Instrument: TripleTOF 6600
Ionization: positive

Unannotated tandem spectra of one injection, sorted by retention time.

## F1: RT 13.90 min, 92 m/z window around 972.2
158.9605   48, 226.9472   59, 670.6400   47, 682.6093   63, 709.6803   44, 726.7477   65, 732.5499   57, 737.5059   66, 738.9572   74, 739.5739   49, 757.4805   75, 758.4877   50, 760.6378   100, 766.6027   75, 772.4483   50, 778.6669   67, 783.5338   51, 800.5109   60, 801.4927   64, 805.6668   51, 807.4476   86, 817.5153   86, 821.5377   56, 823.4932   61, 839.6152   79, 840.4028   53, 856.4420   71, 859.4531   71, 865.5511   62, 876.5120   54, 877.5039   45, 880.5622   45, 883.7072   54, 891.6027   45, 894.5154   45, 904.4851   45

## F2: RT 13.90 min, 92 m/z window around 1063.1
226.9551   46, 780.7864   55, 820.5447   48, 824.4909   48, 833.5242   40, 835.5740   89, 843.4957   41, 854.5197   57, 858.5291   41, 865.4747   41, 870.5411   58, 871.4670   58, 876.6014   74, 882.5992   83, 883.5405   50, 885.5012   42, 887.5983   42, 888.6377   75, 890.4394   100, 891.5298   67, 897.4664   67, 898.4490   59, 900.4644   50, 902.5897   42, 916.9069   42, 917.6662   76, 918.3917   42, 920.6061   42, 944.4231   52, 946.4886   52, 952.4734   43, 965.5510   69, 969.4559   52, 976.1976   44, 979.9044   44, 1109.5521   47

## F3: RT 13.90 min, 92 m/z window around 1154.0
158.9673   40, 226.9514   66, 735.6796   40, 781.6225   62, 805.6010   49, 813.4447   52, 827.5506   56, 834.5301   42, 851.4755   68, 855.5093   43, 861.4408   65, 893.4005   51, 917.5088   59, 918.4789   67, 919.9841   44, 921.4190   52, 935.5740   56, 936.5450   45, 938.4347   60, 939.4852   45, 940.6303   45, 942.4232   45, 956.4260   45, 959.4316   57, 990.4379   100, 1008.5101   47, 1015.3807   47, 1022.4390   78, 1026.4050   43, 1031.4407   47, 1035.4625   55, 1054.2584   40, 1067.4564   48, 1070.4441   40, 1084.3793   40, 1090.4830   65

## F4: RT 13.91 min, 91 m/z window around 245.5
137.9614   7, 149.0216   20, 155.0004   6, 181.0236   10, 182.9593   29, 190.9357   15, 201.0035   7, 205.0834   14, 207.0303   12, 208.0321   9, 208.9424   11, 213.1438   7, 214.9143   18, 215.1237   7, 217.1041   21, 219.8931   8, 223.0606   33, 223.9858   25, 224.0602   7, 224.1242   6, 225.0474   8, 230.8857   8, 238.9129   10, 239.0864   20, 240.9111   8, 267.0607   8, 267.1732   8, 269.9558   100, 271.1854   7, 271.9533   82, 273.1619   10, 273.9520   18, 279.1563   31, 280.1594   6, 281.0475   17, 289.1492   6

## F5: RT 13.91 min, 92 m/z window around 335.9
214.9130   5, 258.8599   7, 272.8751   9, 281.0477   100, 282.0478   26, 283.0461   16, 295.2216   5, 295.8898   6, 297.0794   68, 298.0808   15, 299.0681   24, 300.8727   6, 301.1364   64, 302.1415   10, 308.0861   11, 309.2008   13, 313.9020   13, 319.2239   11, 321.2364   13, 333.1979   7, 335.2164   11, 337.2321   14, 339.2508   5, 349.1906   6, 351.2065   8, 354.9253   5, 355.0695   11, 356.0719   5, 356.2877   5, 358.8865   15, 360.8849   19, 362.8853   7, 369.2247   5, 371.0948   11, 371.3136   6, 372.1049   6

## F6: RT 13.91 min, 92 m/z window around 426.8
129.0515   26, 149.0229   23, 214.9173   42, 255.1914   30, 288.9210   24, 318.9210   23, 344.8697   27, 367.7918   28, 369.7935   24, 371.7894   43, 373.7952   29, 385.8090   31, 393.2931   50, 399.3446   42, 401.2362   28, 403.2272   23, 404.7828   23, 404.7986   25, 404.8444   23, 413.2703   30, 413.8064   33, 418.8015   35, 419.2369   28, 420.7760   31, 421.3229   47, 430.8829   33, 432.8828   32, 441.7972   63, 443.8026   32, 445.1160   38, 445.7845   34, 449.7889   100, 453.3584   23, 453.7786   34, 467.0974   26, 467.7948   26

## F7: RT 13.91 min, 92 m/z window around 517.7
359.7902   7, 369.7990   6, 371.7919   27, 372.7930   8, 401.7902   4, 404.7910   17, 417.7932   5, 439.8023   11, 441.7994   100, 442.7970   49, 443.7942   35, 444.7978   8, 445.7923   97, 446.7933   29, 447.7922   25, 449.7873   49, 450.7885   11, 451.7892   4, 453.7791   10, 458.8268   4, 459.8094   14, 460.8071   9, 461.8043   5, 463.7987   16, 464.8105   5, 467.7945   8, 468.8070   4, 482.8266   15, 483.8242   6, 484.8214   6, 486.8120   11, 486.8276   8, 487.8178   6, 500.8325   4, 503.1049   4

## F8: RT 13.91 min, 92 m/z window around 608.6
288.9174   49, 350.8901   46, 355.0664   100, 356.0701   45, 447.7464   39, 454.7830   43, 461.8088   40, 472.7147   55, 488.7242   37, 489.7145   43, 490.7397   52, 500.8431   38, 504.1738   38, 506.7455   38, 507.6928   44, 508.6711   53, 510.7350   40, 510.9526   38, 514.6839   46, 519.7604   42, 524.7011   54, 527.7288   45, 533.6863   43, 535.6236   39, 536.6219   55, 543.6982   43, 546.6838   55, 551.6253   52, 556.7263   74, 560.7200   48, 565.8763   80, 606.7137   38, 615.1364   67, 617.1318   46, 622.3987   38, 705.3099   40

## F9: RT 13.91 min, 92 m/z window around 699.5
288.9178   95, 418.8818   76, 432.7881   59, 457.7639   55, 488.7438   57, 526.7969   65, 540.6766   60, 542.7522   73, 548.6897   70, 548.7890   60, 551.1537   67, 551.6715   60, 553.6571   74, 554.7319   81, 559.6619   81, 563.6136   61, 572.6919   61, 574.6890   62, 576.7354   62, 588.6308   62, 590.5711   69, 594.6451   83, 595.6318   87, 595.7153   56, 597.6014   56, 599.7101   77, 603.7084   63, 605.6694   70, 611.6125   71, 615.6005   64, 621.5850   64, 626.6652   100, 630.6770   65, 637.6253   65, 645.5740   58, 664.5375   96

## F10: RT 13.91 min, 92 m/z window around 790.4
226.9464   53, 532.6732   52, 567.8324   60, 575.6903   90, 586.6698   55, 593.6553   67, 610.7935   68, 614.5378   84, 616.7101   56, 618.6303   56, 619.6484   100, 628.6866   50, 638.6221   48, 638.6906   57, 641.5570   48, 645.5222   70, 646.6704   93, 656.7010   51, 665.6656   58, 667.5475   78, 672.7100   49, 675.6891   59, 677.6753   62, 678.6079   52, 681.5812   52, 685.6239   53, 689.6325   59, 690.5585   59, 692.7783   50, 703.6158   53, 713.5645   54, 721.6388   54, 725.6812   47, 727.5815   47, 749.7329   62, 759.6202   55

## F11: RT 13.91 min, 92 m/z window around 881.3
441.8275   44, 442.7978   47, 591.6437   55, 601.6221   48, 654.7681   50, 659.6825   54, 660.6310   58, 679.7024   66, 684.6204   59, 684.6627   88, 685.7030   55, 700.6629   52, 702.5759   67, 702.7053   67, 710.6104   60, 717.6942   45, 718.6502   53, 723.0259   60, 723.6370   45, 726.4952   53, 726.5917   45, 738.5610   46, 743.5558   46, 749.5822   61, 751.6234   46, 752.6954   100, 753.5555   62, 759.5486   70, 760.6234   85, 761.5103   46, 768.6072   47, 775.6549   62, 793.5237   79, 806.5638   64, 828.6888   65, 836.5727   73

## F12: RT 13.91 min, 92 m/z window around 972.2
424.8951   29, 696.5667   26, 700.5756   42, 706.6831   47, 731.4677   27, 744.6208   38, 753.6036   38, 755.6274   33, 759.6009   27, 761.6091   55, 762.7471   27, 771.5555   28, 774.6364   39, 791.5548   28, 795.5251   34, 796.0557   28, 800.6189   45, 810.6201   34, 811.5197   62, 814.4692   51, 821.5726   45, 824.4856   46, 829.5198   100, 830.4807   29, 832.4670   57, 832.6372   29, 850.4200   41, 852.4467   35, 863.5549   41, 865.4135   41, 866.4342   44, 868.5189   53, 876.5789   53, 912.4076   30, 980.6460   31, 1008.5928   31

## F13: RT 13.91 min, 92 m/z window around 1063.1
658.7053   89, 692.5787   57, 747.6129   79, 765.6141   60, 768.6225   64, 769.6413   56, 792.5923   90, 794.4616   98, 797.4252   57, 798.5972   57, 800.4759   49, 804.5378   49, 820.6631   66, 826.6531   100, 835.5576   75, 860.5544   60, 874.5596   43, 876.4202   51, 889.3907   78, 889.4514   43, 898.4456   43, 902.4047   65, 907.4585   52, 908.4392   61, 909.4130   44, 913.4811   61, 923.4853   44, 927.4843   62, 935.3986   71, 937.4937   44, 940.6051   44, 945.7117   80, 957.4336   63, 977.4931   45, 998.8622   46, 1155.4243   49

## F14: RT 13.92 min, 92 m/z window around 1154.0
761.5491   35, 788.5173   27, 820.5143   27, 849.5479   33, 868.4545   28, 873.4946   38, 886.4843   29, 889.3707   33, 897.5596   43, 904.4309   36, 910.4785   29, 912.3906   24, 913.4324   68, 931.4476   100, 936.4985   24, 937.5187   83, 938.3538   24, 941.5486   44, 942.4569   44, 943.4694   25, 948.4706   47, 951.3583   57, 953.4127   39, 965.6826   45, 970.4979   35, 972.5280   35, 982.4213   35, 984.8674   28, 990.3629   25, 991.4570   35, 1001.3071   38, 1015.4172   46, 1016.3907   31, 1017.4297   31, 1060.4972   36, 1115.3822   43

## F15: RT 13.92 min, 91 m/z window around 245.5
137.9601   10, 141.9548   7, 149.0197   23, 154.9994   7, 181.0225   9, 182.9579   32, 190.9376   13, 205.0817   11, 207.0303   16, 208.0322   8, 208.9424   10, 213.1807   7, 214.9153   19, 215.1211   9, 217.1027   21, 219.8928   11, 223.0603   32, 223.9858   29, 224.0605   7, 225.0485   7, 230.8861   9, 235.1622   8, 238.9140   14, 239.0858   18, 240.9119   12, 267.0592   10, 267.1778   9, 269.9551   100, 271.1842   8, 271.9520   96, 272.9552   7, 273.1643   8, 273.9507   18, 275.8829   8, 279.1564   26, 281.0450   18

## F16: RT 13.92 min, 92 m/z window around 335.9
214.9127   6, 258.8609   9, 269.9539   5, 272.8762   11, 281.0480   100, 282.0459   26, 283.0448   19, 297.0781   70, 298.0768   17, 299.0657   23, 300.8693   9, 301.0557   5, 301.1369   72, 301.8766   5, 302.1427   11, 308.0869   9, 309.2005   9, 313.9005   12, 314.9018   7, 315.1746   5, 319.2179   13, 321.2361   14, 333.1989   10, 335.2148   11, 337.2314   9, 340.3517   6, 351.2082   10, 353.2295   7, 354.9312   6, 355.0657   14, 358.8856   10, 360.8852   19, 362.8809   8, 369.2243   7, 371.1011   12, 371.3120   9

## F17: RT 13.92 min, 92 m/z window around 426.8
149.0232   44, 208.9463   36, 214.9134   70, 255.1932   52, 341.0147   50, 362.8741   36, 371.7918   86, 372.7696   34, 378.8134   35, 385.2331   36, 390.8058   48, 391.2825   37, 393.2943   62, 396.8452   36, 399.3462   77, 409.2565   40, 410.8314   37, 413.2570   52, 413.8017   42, 419.2297   39, 421.3254   59, 425.2080   52, 430.8188   35, 430.8837   100, 432.8792   59, 441.7946   79, 442.2793   54, 442.7968   50, 443.7946   50, 445.1132   79, 445.7905   85, 447.7905   51, 449.7829   96, 449.8033   57, 451.8037   37, 463.8063   37

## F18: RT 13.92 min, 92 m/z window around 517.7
318.7943   4, 359.7879   7, 371.7912   26, 372.7892   6, 404.7912   15, 413.8022   4, 417.8198   4, 418.8470   5, 439.8013   15, 440.8016   7, 441.7984   97, 442.7986   33, 443.7981   39, 445.7946   100, 446.7938   31, 447.7917   22, 448.7899   4, 449.7833   55, 450.7896   11, 451.7829   10, 453.7861   8, 454.7914   4, 457.8153   5, 459.8093   18, 460.8070   8, 461.8065   7, 463.8042   14, 464.8049   6, 467.8016   8, 477.8098   5, 481.7098   4, 482.8250   14, 483.8278   7, 484.8168   4, 486.8137   16, 487.8171   6

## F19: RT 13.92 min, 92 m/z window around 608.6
214.9136   55, 350.8957   67, 355.0667   100, 441.7997   83, 442.7842   53, 500.8049   56, 501.7151   41, 507.7323   48, 509.7210   42, 511.7100   46, 518.8135   57, 523.6716   49, 524.2197   44, 526.7635   62, 527.6722   49, 529.7446   56, 529.7940   98, 530.7539   54, 531.7279   47, 533.7361   72, 536.7401   67, 551.6583   50, 552.6962   41, 552.7334   41, 557.7106   66, 560.6851   60, 561.7465   41, 573.7780   46, 575.5842   42, 597.3326   43, 603.1080   88, 607.7330   72, 610.1771   53, 612.1934   53, 615.1361   79, 621.4094   58

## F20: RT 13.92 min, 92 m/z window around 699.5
214.9123   34, 341.0322   35, 454.7573   34, 463.7106   52, 474.7229   35, 484.7841   39, 516.6651   41, 522.6453   37, 537.9501   33, 539.6631   37, 569.7228   100, 582.6054   45, 587.6926   69, 590.7402   61, 595.7183   52, 596.6000   35, 597.6793   52, 603.7135   39, 604.6383   35, 604.7195   48, 607.6412   35, 609.6785   35, 619.7238   35, 620.9742   40, 622.6894   58, 627.7173   49, 628.7220   45, 635.5933   34, 639.5660   41, 639.6537   41, 640.6802   61, 643.6955   36, 646.6344   34, 648.7592   36, 660.6208   37, 678.5903   65

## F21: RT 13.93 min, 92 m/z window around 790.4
509.6461   48, 510.8002   43, 572.7503   54, 583.1071   46, 584.7682   52, 596.7458   58, 606.7103   47, 611.6700   100, 612.6872   44, 624.6237   54, 627.5728   66, 632.5361   48, 633.6970   45, 636.6930   63, 638.6809   45, 638.7223   57, 640.8264   54, 648.5839   48, 650.7209   61, 655.5812   73, 658.6449   49, 662.5865   49, 670.7210   46, 674.7935   56, 675.5635   43, 681.6731   62, 683.7059   44, 695.5963   56, 695.6370   47, 705.5853   47, 707.6272   44, 710.4947   48, 712.6041   70, 744.6691   49, 750.6846   52, 766.7905   46

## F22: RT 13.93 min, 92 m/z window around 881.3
226.9573   48, 357.2000   55, 634.6448   59, 638.5871   44, 644.6396   56, 688.7332   61, 691.7328   46, 692.6157   46, 693.6686   100, 703.5248   46, 706.5023   70, 715.5272   55, 720.7283   78, 723.6246   47, 724.6301   63, 733.7053   47, 753.1203   72, 753.5462   40, 755.5387   96, 760.5208   48, 777.4948   57, 779.5970   49, 780.5757   57, 782.6505   49, 785.8975   41, 786.5216   41, 788.6321   41, 792.6165   58, 797.5427   62, 806.3857   41, 807.5546   41, 814.5438   100, 817.6370   75, 819.5878   50, 849.0041   43, 1148.5400   49

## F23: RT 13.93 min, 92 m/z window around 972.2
418.8705   38, 612.6696   42, 646.6647   37, 670.6956   57, 708.6388   78, 717.5967   53, 723.6948   46, 729.6138   40, 740.5683   53, 749.5331   54, 755.0042   54, 757.1747   40, 757.5416   41, 762.6078   51, 770.5848   41, 779.6382   62, 784.6145   48, 795.8124   55, 796.5753   62, 798.4790   49, 800.6849   56, 804.4805   56, 818.6694   49, 819.5308   98, 835.5511   57, 837.5626   50, 838.8132   43, 848.5743   100, 848.7627   43, 851.5554   57, 874.5281   51, 875.6216   51, 885.9289   66, 887.6917   44, 939.5337   38, 1158.5710   42

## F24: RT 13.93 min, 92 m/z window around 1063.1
731.6219   40, 739.5406   54, 788.3797   49, 794.6708   49, 807.6744   56, 810.5246   63, 819.7024   64, 832.5230   100, 848.4517   43, 855.4654   43, 859.4976   36, 861.5493   51, 865.6412   58, 874.4169   73, 880.4468   37, 886.4305   37, 894.5506   44, 897.5250   52, 901.5133   52, 904.4843   45, 905.5472   45, 915.4567   37, 916.5593   45, 919.4169   53, 921.5239   38, 936.5722   38, 938.5804   57, 942.4244   38, 943.4249   38, 945.4760   46, 960.3969   38, 962.5110   38, 970.5316   39, 976.5457   46, 994.5313   55, 997.6074   55

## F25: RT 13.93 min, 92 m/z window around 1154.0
762.6331   39, 799.5905   46, 808.5367   47, 853.5277   55, 854.5939   61, 873.5312   38, 876.4738   62, 896.3721   35, 904.4780   56, 906.5114   70, 908.5055   70, 912.3871   35, 912.6136   42, 919.5337   43, 934.3987   100, 936.5121   50, 944.4435   43, 945.4925   43, 948.5347   43, 951.4760   50, 961.4429   51, 966.3971   36, 969.4293   36, 969.8994   36, 972.3568   66, 980.3038   37, 982.4570   44, 986.3481   37, 989.3983   37, 997.9334   37, 999.5867   67, 1016.3289   37, 1018.9251   37, 1024.3948   56, 1066.4634   57, 1140.5865   39

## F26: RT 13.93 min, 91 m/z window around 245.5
137.9602   10, 141.9552   8, 149.0190   32, 181.0229   11, 182.9586   35, 190.9388   14, 201.0030   9, 205.0824   24, 207.0293   18, 208.0310   10, 208.9426   10, 213.1429   8, 213.1814   8, 214.9134   21, 215.1229   10, 217.1031   27, 219.8914   8, 221.1500   9, 223.0595   45, 223.9866   27, 224.1249   7, 230.8857   12, 235.1654   10, 238.9141   16, 239.0853   21, 240.9099   14, 267.0587   9, 267.1712   10, 269.9547   100, 270.3118   25, 271.1827   10, 271.9532   95, 273.1637   13, 273.9491   22, 279.1557   34, 281.0468   22

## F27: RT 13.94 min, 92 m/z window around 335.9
214.9114   5, 254.8671   6, 258.8574   7, 269.9543   6, 272.8755   9, 281.0468   100, 282.0476   30, 283.0455   22, 293.2047   6, 295.1853   6, 295.8917   8, 297.0779   72, 297.2401   6, 298.0791   23, 299.0659   24, 300.8719   9, 301.0621   7, 301.1374   65, 302.1410   13, 308.0836   13, 309.2012   8, 313.8995   18, 319.2197   17, 321.2365   10, 333.1981   8, 335.2143   12, 337.2288   10, 340.3525   12, 351.2086   9, 355.0669   9, 358.8846   12, 360.8827   19, 362.8840   8, 369.2238   9, 371.0932   9, 371.3129   7

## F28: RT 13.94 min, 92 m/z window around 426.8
149.0208   42, 214.9140   77, 255.1940   40, 371.7931   55, 377.8058   41, 382.7964   45, 385.2284   43, 392.8109   80, 393.2904   73, 399.3415   59, 399.7831   40, 400.7889   47, 401.2251   41, 404.7881   77, 405.7869   43, 406.9774   40, 408.7855   44, 412.7366   43, 413.2756   46, 419.2413   59, 421.3189   74, 425.2065   48, 430.8836   81, 432.8797   62, 433.2177   40, 433.7833   41, 441.7971   95, 442.7959   52, 445.7885   100, 447.8000   37, 449.7827   77, 449.8092   50, 450.7918   62, 453.3624   89, 454.3750   43, 467.7955   42

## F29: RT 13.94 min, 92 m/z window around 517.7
359.7953   7, 367.7983   6, 368.7980   5, 369.7992   6, 371.7897   38, 372.7953   8, 399.7877   5, 400.7933   5, 404.7870   21, 413.7968   6, 439.8026   10, 440.8081   4, 441.7965   100, 442.7939   33, 443.7961   20, 444.7956   9, 445.7924   94, 446.7920   28, 447.7894   17, 448.7912   4, 449.7843   49, 450.7865   11, 451.7907   8, 453.7874   6, 457.8145   7, 459.8105   14, 460.8053   8, 461.8148   7, 463.7995   13, 464.7972   6, 465.7973   7, 467.7935   5, 468.8081   4, 482.8279   13, 483.8249   10, 486.8153   13

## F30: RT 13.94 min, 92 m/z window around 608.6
214.9157   55, 288.9198   52, 355.0657   74, 355.0783   63, 356.0674   72, 408.8452   47, 442.7902   48, 452.6723   53, 454.7859   74, 467.7034   50, 483.7890   46, 497.7072   49, 501.7393   60, 502.7559   50, 504.7948   54, 506.7365   65, 521.7644   57, 524.6471   66, 524.7401   81, 525.7059   62, 530.7496   66, 534.7874   49, 537.7136   45, 545.7037   47, 547.7479   45, 547.8383   45, 553.6664   52, 554.7350   63, 555.7245   63, 561.7360   57, 581.7500   56, 586.6950   47, 604.7277   52, 609.2807   62, 610.1834   78, 615.1319   100

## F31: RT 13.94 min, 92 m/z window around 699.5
430.0782   36, 499.7522   39, 510.7432   40, 511.7371   49, 526.7401   40, 534.6047   41, 537.7041   54, 547.7577   55, 550.6771   57, 552.7387   34, 553.7561   34, 564.6790   56, 572.6663   35, 574.6829   37, 575.7366   38, 579.6645   52, 584.7271   59, 585.6026   43, 589.6479   36, 593.5933   38, 593.6745   48, 597.7750   36, 608.6607   39, 615.5662   36, 615.6169   36, 617.7234   44, 622.6880   39, 630.6783   34, 630.6985   34, 632.9066   54, 633.7283   59, 641.8609   45, 646.6926   55, 648.5853   35, 678.6546   38, 689.1564   100

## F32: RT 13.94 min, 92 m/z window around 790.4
530.7612   55, 537.6224   44, 553.8074   54, 570.6438   60, 579.7239   55, 595.6629   48, 606.7255   46, 614.1839   52, 618.6138   47, 626.5349   42, 628.6863   47, 630.6158   68, 632.6599   63, 635.6611   42, 638.7248   95, 657.6859   70, 661.6206   43, 663.5601   48, 668.6910   100, 671.6276   49, 673.6152   49, 680.6315   82, 682.5474   44, 683.6761   41, 690.5841   44, 697.5417   50, 699.6058   58, 702.5915   42, 707.6436   58, 709.7083   42, 712.7457   42, 716.5808   45, 721.4500   45, 728.5912   42, 762.9214   43, 788.6414   47

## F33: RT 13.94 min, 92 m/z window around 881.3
558.7344   44, 624.6135   49, 627.6374   86, 660.5974   57, 665.7324   48, 676.6635   83, 677.6141   51, 683.6005   39, 684.5797   90, 693.6673   58, 719.0667   40, 720.6260   59, 721.6464   40, 725.6318   53, 726.4832   46, 728.6427   56, 733.6855   40, 734.5435   50, 735.5677   60, 750.6252   64, 755.6810   95, 756.6117   68, 766.6032   48, 771.5865   55, 773.4504   48, 774.4427   62, 774.5209   82, 776.5820   68, 778.6038   69, 780.6163   41, 782.5186   69, 788.5028   100, 797.5527   38, 809.5947   91, 830.4907   42, 913.4854   52

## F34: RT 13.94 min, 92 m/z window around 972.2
110.0545   40, 288.9197   51, 441.7990   52, 676.6603   43, 679.6684   100, 698.5933   43, 700.7203   54, 720.6373   51, 725.5689   59, 727.5492   52, 732.5400   82, 769.7970   46, 786.7255   46, 791.6752   39, 795.4752   39, 801.5012   39, 815.5312   47, 817.5891   63, 824.5211   83, 825.6052   47, 826.5312   39, 827.5781   83, 829.6633   71, 834.9405   40, 841.5508   64, 851.5322   72, 852.5078   40, 854.5643   64, 854.6537   72, 860.4628   40, 868.5205   57, 886.4675   41, 887.4358   41, 942.8160   42, 1124.5825   46, 1155.7325   47

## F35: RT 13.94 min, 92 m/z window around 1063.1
751.5577   57, 766.6402   57, 767.5173   100, 787.5385   43, 790.7074   51, 798.5498   55, 804.5098   66, 812.5043   51, 819.4244   52, 821.5886   55, 824.5057   67, 829.5170   45, 835.5006   45, 836.5239   60, 838.4381   45, 847.5126   56, 850.4526   45, 861.4786   68, 868.5023   46, 877.4570   46, 878.7360   54, 883.5138   77, 886.4948   46, 886.5888   69, 898.6813   70, 899.4877   62, 907.4744   47, 911.4597   62, 914.4046   55, 918.4030   55, 924.4992   55, 931.3719   47, 952.5073   48, 980.4086   48, 997.5112   49, 1169.0913   44

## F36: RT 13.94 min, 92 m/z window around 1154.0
752.9675   27, 766.4108   28, 767.4822   39, 800.7559   28, 808.5181   57, 809.5187   28, 815.5736   100, 859.5835   44, 874.5118   44, 876.5917   47, 881.3361   53, 889.4828   54, 901.6329   36, 902.5418   30, 904.3569   42, 908.3651   30, 919.4333   30, 923.5685   55, 951.4970   43, 955.1372   31, 956.4158   56, 964.4960   50, 973.6265   44, 976.3629   44, 983.4976   56, 985.5029   57, 988.4700   31, 989.4203   35, 995.3167   50, 995.5672   57, 995.7955   38, 1014.4589   45, 1016.3976   64, 1020.4244   48, 1034.3135   32, 1036.6093   32

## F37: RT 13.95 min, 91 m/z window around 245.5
137.9611   11, 149.0198   23, 181.0232   11, 182.9590   38, 190.9394   15, 205.0829   20, 207.0298   14, 208.0308   7, 208.9406   12, 213.1447   7, 214.9123   23, 215.1215   10, 217.1023   19, 219.8947   10, 221.1487   8, 223.0602   39, 223.9855   34, 224.1217   7, 230.8867   9, 235.1647   8, 238.9122   13, 239.0867   21, 240.9116   13, 243.1235   7, 267.0584   10, 269.9554   100, 270.3109   52, 270.9593   8, 271.1844   9, 271.3131   9, 271.9537   94, 272.9530   8, 273.9509   22, 279.1559   26, 281.0477   20, 289.1512   7

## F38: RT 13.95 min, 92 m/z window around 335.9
214.9153   6, 258.8604   6, 272.8759   8, 281.0475   100, 282.0491   31, 283.0442   18, 293.2041   6, 297.0794   75, 298.0773   19, 299.0656   26, 300.0631   6, 301.1383   67, 302.1416   10, 307.1855   6, 308.0829   12, 309.1994   6, 313.9018   14, 319.2222   14, 321.2349   16, 333.2014   9, 335.2133   11, 337.2319   12, 340.3520   24, 343.2282   7, 351.2078   10, 353.2252   6, 354.9296   6, 355.0658   15, 355.2390   6, 356.2854   6, 358.8867   14, 360.8879   21, 362.8823   10, 371.0984   11, 371.3101   7, 372.0927   6

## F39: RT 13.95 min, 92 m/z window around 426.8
214.9142   43, 255.1943   45, 288.9233   38, 352.8462   38, 367.8003   57, 371.7973   56, 375.7758   43, 385.8157   51, 393.2942   68, 399.3370   63, 400.9772   38, 401.2295   52, 403.8069   51, 404.7883   74, 411.8066   47, 413.2703   47, 413.8050   46, 416.8177   41, 417.0493   48, 417.7888   40, 418.2453   37, 421.3286   64, 422.8698   39, 429.0821   45, 430.8839   43, 433.2130   44, 441.8002   61, 442.8015   45, 443.8050   52, 445.7913   61, 449.7846   100, 449.8061   50, 450.7789   39, 453.3595   90, 453.7782   40, 467.7978   84

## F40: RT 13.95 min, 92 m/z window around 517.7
281.0476   5, 359.7924   7, 367.7948   5, 369.7949   5, 371.7924   29, 372.7878   8, 389.8080   7, 400.7935   5, 404.7905   18, 413.7961   5, 439.8004   15, 440.8022   6, 441.7961   96, 442.7982   39, 443.7961   39, 444.7931   7, 445.7917   100, 446.7913   27, 447.7946   24, 449.7852   52, 450.7892   13, 451.7885   8, 453.7796   7, 458.8264   4, 459.8089   17, 460.8065   7, 461.8097   7, 463.8029   15, 464.8060   5, 467.7990   6, 482.8216   17, 483.8172   5, 486.8183   15, 490.8152   5
